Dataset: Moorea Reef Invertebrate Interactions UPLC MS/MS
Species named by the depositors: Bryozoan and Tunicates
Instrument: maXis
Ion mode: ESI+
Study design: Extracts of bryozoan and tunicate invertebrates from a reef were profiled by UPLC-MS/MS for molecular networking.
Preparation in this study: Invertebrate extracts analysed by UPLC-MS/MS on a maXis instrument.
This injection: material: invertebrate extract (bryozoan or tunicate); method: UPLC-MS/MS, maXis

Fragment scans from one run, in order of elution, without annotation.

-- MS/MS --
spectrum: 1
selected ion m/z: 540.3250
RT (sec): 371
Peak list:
104.109 (80)
112.080 (58)
116.031 (79)
141.075 (45)
164.117 (47)
242.998 (48)
431.243 (71)
438.791 (56)
503.811 (56)
537.337 (100)

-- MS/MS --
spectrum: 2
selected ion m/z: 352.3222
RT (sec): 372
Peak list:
106.086 (75)
148.976 (75)
153.066 (68)
198.960 (77)
208.008 (78)
334.302 (68)
335.313 (71)
336.349 (88)
336.382 (100)
338.339 (85)

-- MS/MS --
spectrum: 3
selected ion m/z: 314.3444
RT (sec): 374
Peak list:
112.988 (32)
118.920 (21)
125.104 (23)
145.060 (26)
156.182 (21)
184.074 (31)
258.279 (48)
258.895 (48)
300.973 (22)
314.341 (100)

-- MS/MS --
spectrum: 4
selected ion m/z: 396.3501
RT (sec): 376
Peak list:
96.944 (3)
150.112 (3)
259.161 (3)
294.888 (3)
296.292 (12)
326.857 (3)
338.340 (6)
341.325 (3)
370.030 (4)
396.344 (100)

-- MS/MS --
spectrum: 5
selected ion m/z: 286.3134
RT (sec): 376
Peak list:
97.867 (34)
112.995 (46)
130.999 (71)
136.930 (100)
184.075 (62)
219.101 (35)
234.950 (40)
244.128 (35)
268.302 (72)
286.310 (81)

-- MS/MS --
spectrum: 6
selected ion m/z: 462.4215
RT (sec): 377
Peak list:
176.128 (18)
179.114 (15)
190.960 (17)
356.279 (23)
356.350 (100)
400.378 (70)
401.380 (19)
409.037 (16)
417.229 (32)
435.162 (20)

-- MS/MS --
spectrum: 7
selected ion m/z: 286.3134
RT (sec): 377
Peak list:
104.108 (82)
136.929 (100)
154.945 (78)
162.945 (80)
180.953 (59)
184.073 (57)
216.937 (48)
228.980 (69)
240.031 (53)
286.310 (66)

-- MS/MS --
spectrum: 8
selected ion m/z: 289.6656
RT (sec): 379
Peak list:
104.108 (42)
112.991 (55)
146.974 (27)
184.074 (100)
184.096 (21)
192.956 (22)
210.969 (36)
216.978 (23)
228.973 (35)
258.042 (23)

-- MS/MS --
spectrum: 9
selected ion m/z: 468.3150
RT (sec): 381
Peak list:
175.122 (28)
210.096 (34)
240.031 (28)
277.156 (29)
286.088 (31)
313.272 (56)
318.170 (29)
327.290 (70)
399.182 (35)
466.384 (100)

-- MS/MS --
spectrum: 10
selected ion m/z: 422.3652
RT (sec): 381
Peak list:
142.060 (100)
164.046 (79)
177.091 (79)
199.045 (76)
241.043 (86)
248.119 (86)
294.994 (76)
379.214 (87)
401.176 (78)
412.831 (84)

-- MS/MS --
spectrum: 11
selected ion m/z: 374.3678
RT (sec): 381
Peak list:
119.089 (23)
123.118 (24)
130.093 (23)
199.039 (23)
209.802 (23)
312.324 (100)
324.323 (76)
356.353 (75)
372.343 (31)
372.364 (29)

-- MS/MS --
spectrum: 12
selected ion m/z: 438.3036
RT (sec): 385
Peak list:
119.082 (8)
137.962 (7)
155.010 (15)
167.073 (7)
188.098 (6)
209.047 (7)
266.283 (100)
267.287 (26)
284.293 (23)
339.248 (7)

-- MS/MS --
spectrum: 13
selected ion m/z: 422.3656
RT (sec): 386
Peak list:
163.021 (4)
177.043 (4)
188.910 (4)
249.163 (4)
287.219 (4)
337.970 (4)
367.878 (4)
395.336 (5)
420.206 (4)
422.359 (100)

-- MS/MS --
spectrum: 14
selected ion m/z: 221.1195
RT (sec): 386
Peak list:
46.033 (44)
84.028 (74)
103.055 (52)
105.005 (90)
117.930 (54)
133.093 (100)
141.061 (44)
163.074 (43)
170.962 (49)
205.015 (53)

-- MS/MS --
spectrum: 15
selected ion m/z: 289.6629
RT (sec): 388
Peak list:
136.930 (61)
158.039 (61)
162.943 (73)
177.128 (76)
184.074 (100)
220.047 (62)
222.996 (62)
237.994 (94)
252.957 (64)
272.980 (62)

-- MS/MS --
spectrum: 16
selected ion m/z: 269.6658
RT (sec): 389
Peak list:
112.989 (57)
118.921 (91)
127.931 (52)
147.014 (60)
169.085 (55)
184.073 (100)
194.999 (60)
228.987 (61)
244.017 (52)
254.995 (67)

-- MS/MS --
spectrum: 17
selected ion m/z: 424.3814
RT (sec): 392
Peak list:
98.058 (60)
112.114 (70)
146.995 (60)
172.955 (60)
214.011 (66)
256.263 (95)
280.264 (73)
309.208 (68)
339.090 (68)
422.357 (100)

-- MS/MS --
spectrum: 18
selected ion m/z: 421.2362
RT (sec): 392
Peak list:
149.094 (67)
184.072 (84)
209.122 (41)
220.012 (42)
221.081 (41)
247.027 (46)
256.256 (74)
284.301 (41)
371.362 (43)
419.277 (100)

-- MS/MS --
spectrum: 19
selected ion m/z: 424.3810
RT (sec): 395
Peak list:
64.897 (25)
107.055 (25)
161.198 (23)
184.067 (25)
232.256 (25)
234.002 (30)
236.130 (23)
256.252 (23)
290.899 (25)
424.376 (100)

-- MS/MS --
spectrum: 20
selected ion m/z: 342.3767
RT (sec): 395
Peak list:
173.031 (23)
180.087 (21)
190.158 (24)
192.952 (21)
230.245 (47)
264.995 (21)
268.875 (22)
294.325 (23)
324.355 (21)
342.374 (100)

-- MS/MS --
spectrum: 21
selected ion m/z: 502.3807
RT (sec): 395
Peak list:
64.092 (11)
158.034 (11)
200.201 (100)
232.225 (12)
280.295 (10)
323.847 (14)
339.032 (15)
420.027 (10)
445.276 (14)
500.406 (11)

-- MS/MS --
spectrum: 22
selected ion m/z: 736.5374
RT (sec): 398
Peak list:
104.108 (21)
117.067 (20)
156.043 (17)
184.070 (21)
267.199 (17)
282.286 (20)
359.255 (100)
474.010 (20)
595.503 (26)
639.687 (18)

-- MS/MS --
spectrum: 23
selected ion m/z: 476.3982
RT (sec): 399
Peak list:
90.090 (26)
132.103 (29)
176.989 (48)
203.089 (26)
256.258 (27)
385.019 (26)
431.246 (28)
432.247 (36)
474.365 (26)
476.396 (100)

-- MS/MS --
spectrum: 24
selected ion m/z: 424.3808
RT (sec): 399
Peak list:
113.011 (23)
154.939 (19)
225.092 (19)
235.163 (19)
239.991 (19)
255.892 (19)
314.114 (18)
352.326 (22)
385.183 (18)
424.375 (100)

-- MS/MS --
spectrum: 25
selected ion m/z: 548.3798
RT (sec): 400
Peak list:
102.932 (24)
104.104 (79)
184.072 (100)
185.078 (49)
233.148 (24)
256.270 (24)
291.211 (24)
367.321 (38)
443.251 (30)
487.280 (43)

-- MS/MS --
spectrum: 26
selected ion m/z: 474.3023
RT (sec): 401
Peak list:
145.994 (30)
149.096 (19)
176.992 (58)
195.002 (35)
351.290 (23)
413.254 (23)
431.253 (100)
432.258 (26)
433.265 (19)
468.660 (19)

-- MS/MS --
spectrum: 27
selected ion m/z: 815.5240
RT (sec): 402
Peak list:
184.071 (100)
248.088 (56)
369.311 (63)
387.294 (55)
390.286 (65)
466.304 (76)
517.320 (56)
630.557 (64)
684.717 (53)
694.216 (53)

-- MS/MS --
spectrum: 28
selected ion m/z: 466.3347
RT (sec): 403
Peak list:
132.090 (16)
150.066 (23)
272.153 (15)
294.314 (100)
295.318 (30)
312.324 (18)
313.997 (16)
419.180 (24)
463.302 (31)
464.308 (26)

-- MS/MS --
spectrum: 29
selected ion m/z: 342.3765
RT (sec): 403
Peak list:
136.084 (33)
136.931 (64)
155.088 (36)
174.185 (100)
174.915 (32)
177.009 (39)
188.992 (31)
214.967 (36)
232.926 (39)
334.997 (35)

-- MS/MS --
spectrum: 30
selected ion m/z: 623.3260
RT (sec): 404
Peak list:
176.993 (37)
203.050 (23)
265.007 (62)
283.017 (95)
341.307 (65)
342.311 (32)
382.312 (23)
443.254 (100)
444.261 (32)
461.262 (43)

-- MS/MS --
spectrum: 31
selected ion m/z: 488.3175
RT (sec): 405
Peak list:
155.107 (28)
176.990 (100)
236.149 (28)
310.059 (27)
329.324 (27)
338.117 (26)
350.115 (29)
365.297 (27)
445.270 (56)
482.794 (28)

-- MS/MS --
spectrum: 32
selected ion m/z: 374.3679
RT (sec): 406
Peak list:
112.920 (27)
122.090 (26)
178.064 (28)
181.987 (27)
210.907 (25)
326.340 (100)
327.382 (27)
335.179 (24)
336.882 (25)
371.447 (24)

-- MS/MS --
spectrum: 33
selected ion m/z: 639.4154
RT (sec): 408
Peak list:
207.011 (65)
283.014 (90)
311.258 (70)
337.120 (73)
350.179 (68)
351.181 (66)
420.840 (100)
446.849 (62)
502.384 (63)
504.884 (65)

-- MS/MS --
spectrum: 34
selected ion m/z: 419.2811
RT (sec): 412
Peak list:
119.063 (14)
122.066 (13)
123.116 (12)
188.872 (12)
197.793 (12)
200.994 (12)
218.757 (11)
335.154 (15)
356.903 (13)
419.275 (100)

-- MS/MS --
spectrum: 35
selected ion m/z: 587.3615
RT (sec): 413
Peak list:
98.985 (51)
163.057 (46)
261.035 (100)
311.257 (47)
374.678 (55)
391.679 (43)
404.761 (40)
405.309 (47)
452.827 (44)
466.759 (45)

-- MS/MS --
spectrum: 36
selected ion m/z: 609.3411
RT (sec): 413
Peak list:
104.109 (100)
235.160 (64)
236.005 (61)
281.068 (62)
315.195 (96)
322.245 (61)
323.328 (64)
429.274 (94)
430.271 (87)
479.304 (87)

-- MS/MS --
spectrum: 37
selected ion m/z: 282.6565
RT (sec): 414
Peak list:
93.075 (88)
123.118 (86)
152.950 (73)
214.973 (77)
222.112 (73)
231.125 (100)
236.091 (95)
244.128 (83)
260.148 (92)
266.153 (76)

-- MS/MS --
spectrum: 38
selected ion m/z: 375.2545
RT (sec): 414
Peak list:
186.922 (42)
233.115 (37)
258.927 (51)
264.109 (36)
300.355 (43)
313.331 (44)
315.921 (47)
326.333 (100)
372.805 (46)
373.416 (43)

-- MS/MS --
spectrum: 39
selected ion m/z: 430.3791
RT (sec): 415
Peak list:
114.088 (30)
116.108 (30)
133.096 (29)
159.121 (32)
162.948 (31)
254.963 (30)
256.264 (100)
259.302 (30)
327.764 (31)
366.365 (32)

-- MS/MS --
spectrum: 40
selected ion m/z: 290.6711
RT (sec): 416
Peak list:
118.924 (41)
167.056 (59)
172.070 (43)
184.078 (39)
188.074 (41)
192.954 (100)
215.063 (44)
224.913 (47)
251.130 (68)
274.000 (48)

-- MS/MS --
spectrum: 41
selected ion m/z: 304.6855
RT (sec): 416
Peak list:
136.997 (88)
158.042 (76)
194.969 (76)
212.148 (77)
229.096 (86)
242.060 (79)
252.117 (82)
261.919 (74)
275.174 (100)
299.903 (94)

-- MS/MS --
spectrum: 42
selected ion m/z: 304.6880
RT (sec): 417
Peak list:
104.110 (62)
117.070 (70)
121.103 (66)
123.112 (61)
130.025 (62)
198.961 (68)
225.053 (61)
230.922 (64)
254.035 (64)
271.930 (100)

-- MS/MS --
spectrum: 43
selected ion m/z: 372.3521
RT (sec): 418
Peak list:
174.187 (50)
215.928 (54)
255.079 (60)
258.240 (52)
290.881 (55)
298.995 (54)
311.289 (99)
313.331 (76)
370.283 (52)
370.402 (100)

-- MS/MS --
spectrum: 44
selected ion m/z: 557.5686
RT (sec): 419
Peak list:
104.105 (13)
185.083 (13)
220.935 (12)
252.237 (13)
256.262 (100)
257.266 (18)
284.295 (72)
288.924 (13)
500.349 (14)
545.052 (12)

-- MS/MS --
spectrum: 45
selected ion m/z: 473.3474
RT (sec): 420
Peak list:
161.961 (12)
189.126 (11)
238.161 (11)
257.288 (12)
286.984 (10)
351.136 (11)
390.852 (10)
402.271 (10)
405.024 (12)
473.343 (100)

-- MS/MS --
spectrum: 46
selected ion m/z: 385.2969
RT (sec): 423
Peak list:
184.070 (15)
251.057 (15)
268.265 (15)
295.206 (14)
296.068 (18)
342.175 (14)
347.170 (15)
367.370 (24)
371.021 (14)
385.293 (100)

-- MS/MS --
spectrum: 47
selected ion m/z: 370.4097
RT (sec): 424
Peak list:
104.108 (18)
136.927 (17)
174.185 (20)
183.067 (20)
228.978 (17)
231.252 (19)
324.050 (18)
324.326 (38)
354.899 (18)
370.406 (100)

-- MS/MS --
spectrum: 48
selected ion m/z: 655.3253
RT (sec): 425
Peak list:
175.017 (50)
369.199 (75)
370.176 (95)
375.255 (54)
523.200 (46)
543.270 (49)
544.192 (56)
599.250 (81)
600.259 (51)
655.324 (100)

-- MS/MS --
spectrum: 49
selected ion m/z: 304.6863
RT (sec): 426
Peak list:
104.102 (73)
105.070 (68)
142.020 (65)
156.067 (71)
174.053 (83)
176.095 (100)
182.070 (63)
184.076 (76)
210.964 (67)
213.075 (73)

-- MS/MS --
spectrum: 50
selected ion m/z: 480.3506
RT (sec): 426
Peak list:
51.065 (31)
115.118 (40)
135.060 (34)
184.067 (40)
268.197 (34)
301.859 (32)
308.326 (100)
415.188 (31)
422.992 (31)
443.210 (33)

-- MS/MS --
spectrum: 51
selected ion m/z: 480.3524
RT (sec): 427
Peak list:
131.082 (41)
135.076 (51)
184.072 (55)
265.096 (48)
308.326 (100)
311.188 (50)
318.305 (42)
326.342 (75)
419.767 (50)
477.317 (42)

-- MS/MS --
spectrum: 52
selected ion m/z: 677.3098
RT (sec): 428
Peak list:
147.000 (71)
210.122 (73)
303.004 (77)
348.202 (74)
351.185 (76)
352.282 (94)
409.766 (77)
508.385 (74)
555.747 (94)
655.576 (100)

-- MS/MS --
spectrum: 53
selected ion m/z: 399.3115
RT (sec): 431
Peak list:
111.139 (69)
133.995 (60)
198.966 (77)
209.045 (57)
222.225 (56)
332.875 (61)
341.193 (59)
354.355 (53)
365.282 (54)
399.306 (100)

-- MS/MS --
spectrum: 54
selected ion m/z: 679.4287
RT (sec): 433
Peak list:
164.130 (38)
184.074 (100)
225.122 (37)
313.191 (38)
325.237 (35)
341.347 (34)
358.193 (35)
416.355 (38)
637.220 (38)
645.517 (37)

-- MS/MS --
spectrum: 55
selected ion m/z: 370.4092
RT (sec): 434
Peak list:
83.105 (4)
91.056 (4)
136.112 (5)
136.932 (4)
152.103 (4)
198.224 (4)
202.215 (11)
230.247 (9)
353.391 (5)
370.404 (100)

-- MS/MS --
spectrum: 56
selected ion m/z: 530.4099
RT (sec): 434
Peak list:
131.148 (13)
228.231 (100)
229.239 (29)
256.261 (20)
269.088 (12)
300.286 (17)
303.184 (11)
369.854 (11)
473.287 (13)
530.404 (49)

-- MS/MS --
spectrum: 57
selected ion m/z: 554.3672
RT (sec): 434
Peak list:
119.083 (19)
184.075 (19)
240.223 (19)
284.292 (30)
308.912 (18)
369.334 (46)
392.235 (19)
551.372 (20)
551.443 (21)
552.386 (100)

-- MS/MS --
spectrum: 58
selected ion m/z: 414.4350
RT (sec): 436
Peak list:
53.081 (30)
191.081 (32)
227.114 (34)
259.168 (29)
333.267 (28)
352.878 (28)
353.133 (27)
354.203 (31)
357.256 (28)
414.431 (100)

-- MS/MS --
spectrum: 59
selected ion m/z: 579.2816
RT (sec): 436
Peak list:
98.048 (18)
151.152 (15)
184.071 (33)
284.291 (18)
301.148 (19)
302.245 (30)
331.900 (19)
489.297 (18)
519.300 (17)
579.273 (100)

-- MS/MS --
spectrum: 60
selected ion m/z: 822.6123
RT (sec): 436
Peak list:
105.072 (28)
168.075 (25)
184.072 (100)
185.075 (24)
207.994 (23)
209.157 (23)
516.353 (23)
731.492 (23)
775.469 (30)
822.612 (37)
